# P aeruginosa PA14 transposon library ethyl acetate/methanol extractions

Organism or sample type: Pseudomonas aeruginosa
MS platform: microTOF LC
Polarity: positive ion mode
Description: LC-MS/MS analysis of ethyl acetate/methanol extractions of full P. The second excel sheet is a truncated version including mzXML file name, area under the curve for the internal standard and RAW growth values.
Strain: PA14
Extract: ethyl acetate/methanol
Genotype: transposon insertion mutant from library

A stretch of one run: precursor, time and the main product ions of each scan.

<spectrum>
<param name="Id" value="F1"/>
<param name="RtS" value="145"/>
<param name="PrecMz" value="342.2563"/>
<mz>229.1553 230.1526 86.0965 183.1513 199.1376 240.1287 306.1167 334.1414 314.0969 70.0649 114.0983 150.1309 211.1434 197.1304</mz>
<rel>100 23 16 10 8 7 7 7 6 5 5 5 5 5</rel>
</spectrum>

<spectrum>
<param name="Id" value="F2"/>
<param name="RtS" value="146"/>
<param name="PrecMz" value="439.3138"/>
<mz>183.1508 326.2075 229.1561 211.1449 86.0981 184.1544 116.0743 212.1441 296.2282 70.0694 213.1266 342.1380 230.1524 226.1549</mz>
<rel>100 92 63 60 27 19 17 16 12 12 12 12 11 9</rel>
</spectrum>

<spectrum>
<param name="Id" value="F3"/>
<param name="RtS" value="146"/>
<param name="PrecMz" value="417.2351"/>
<mz>155.0844 127.0883 120.0828 216.1222 70.0677 159.0715 263.1438 217.1285 202.1129 147.1161 156.0771 274.1537 226.1645 302.1485</mz>
<rel>100 30 21 21 17 10 10 9 9 9 9 8 7 7</rel>
</spectrum>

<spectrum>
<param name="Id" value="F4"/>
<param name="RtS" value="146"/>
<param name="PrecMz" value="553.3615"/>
<mz>229.1572 212.1088 325.1869 309.1483 308.1616 183.1489 440.2544 211.1423 326.1844 239.1393 244.1321 343.1940 230.1472 213.1098</mz>
<rel>100 46 22 21 20 18 18 15 10 9 8 8 8 8</rel>
</spectrum>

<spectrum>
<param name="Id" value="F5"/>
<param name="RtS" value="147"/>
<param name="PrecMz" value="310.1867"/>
<mz>244.1654 217.1331 120.0853 70.0667 147.1120 300.1719 130.0858 226.1510 129.1018 245.1652 84.0824 104.0563 148.1209 218.1342</mz>
<rel>100 77 56 35 30 26 21 20 20 20 19 18 18 10</rel>
</spectrum>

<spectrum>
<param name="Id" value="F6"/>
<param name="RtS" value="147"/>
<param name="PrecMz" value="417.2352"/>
<mz>155.0818 127.0866 120.0838 116.0731 70.0678 217.1369 263.1470 117.0792 245.1355 296.1737 121.0948 156.0808 302.1480 360.9314</mz>
<rel>100 65 24 23 14 9 9 8 7 7 7 7 7 7</rel>
</spectrum>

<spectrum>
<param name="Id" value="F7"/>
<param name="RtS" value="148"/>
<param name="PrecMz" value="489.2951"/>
<mz>233.1303 211.1441 183.1490 261.1255 136.0756 376.1907 279.1353 116.0747 234.1320 374.2195 263.1411 70.0675 212.1471 245.1254</mz>
<rel>100 98 83 73 65 29 25 24 22 17 14 13 11 10</rel>
</spectrum>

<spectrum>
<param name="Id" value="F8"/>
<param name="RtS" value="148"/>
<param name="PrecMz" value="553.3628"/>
<mz>229.1556 212.1056 440.2526 325.1921 183.1489 211.1463 309.1486 230.1591 184.1090 343.1978 239.1442 195.0767 167.0806 267.1374</mz>
<rel>100 26 22 18 18 17 14 12 10 7 7 6 6 6</rel>
</spectrum>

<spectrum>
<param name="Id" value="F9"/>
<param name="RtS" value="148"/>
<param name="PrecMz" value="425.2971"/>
<mz>211.1469 169.1370 183.1519 197.1301 215.1419 184.1518 70.0667 116.0741 310.2157 84.0458 191.9832 213.1249 307.0244 198.1431</mz>
<rel>100 85 84 31 22 21 18 15 14 14 11 10 9 9</rel>
</spectrum>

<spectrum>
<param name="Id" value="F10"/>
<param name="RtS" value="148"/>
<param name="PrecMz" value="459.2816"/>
<mz>263.1430 360.1943 361.1981 169.1336 264.1433 197.1279 98.0598 227.0955 229.1592 213.1303 177.9939 268.0900 364.1840 209.1203</mz>
<rel>100 77 35 34 28 19 18 13 12 11 9 9 9 9</rel>
</spectrum>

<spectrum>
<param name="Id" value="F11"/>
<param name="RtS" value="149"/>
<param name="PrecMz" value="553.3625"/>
<mz>229.1557 212.1054 325.1875 440.2521 309.1488 183.1514 211.1454 343.1967 184.1109 230.1577 308.1646 267.1378 213.1085 195.0756</mz>
<rel>100 30 23 18 18 14 13 11 10 8 7 6 6 6</rel>
</spectrum>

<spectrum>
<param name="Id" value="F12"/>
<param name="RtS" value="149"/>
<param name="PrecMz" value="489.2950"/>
<mz>233.1324 211.1446 261.1246 183.1510 279.1364 136.0781 376.1851 245.1336 116.0708 263.1467 70.0663 184.1503 234.1307 374.2086</mz>
<rel>100 76 68 67 60 22 17 16 11 11 10 10 9 9</rel>
</spectrum>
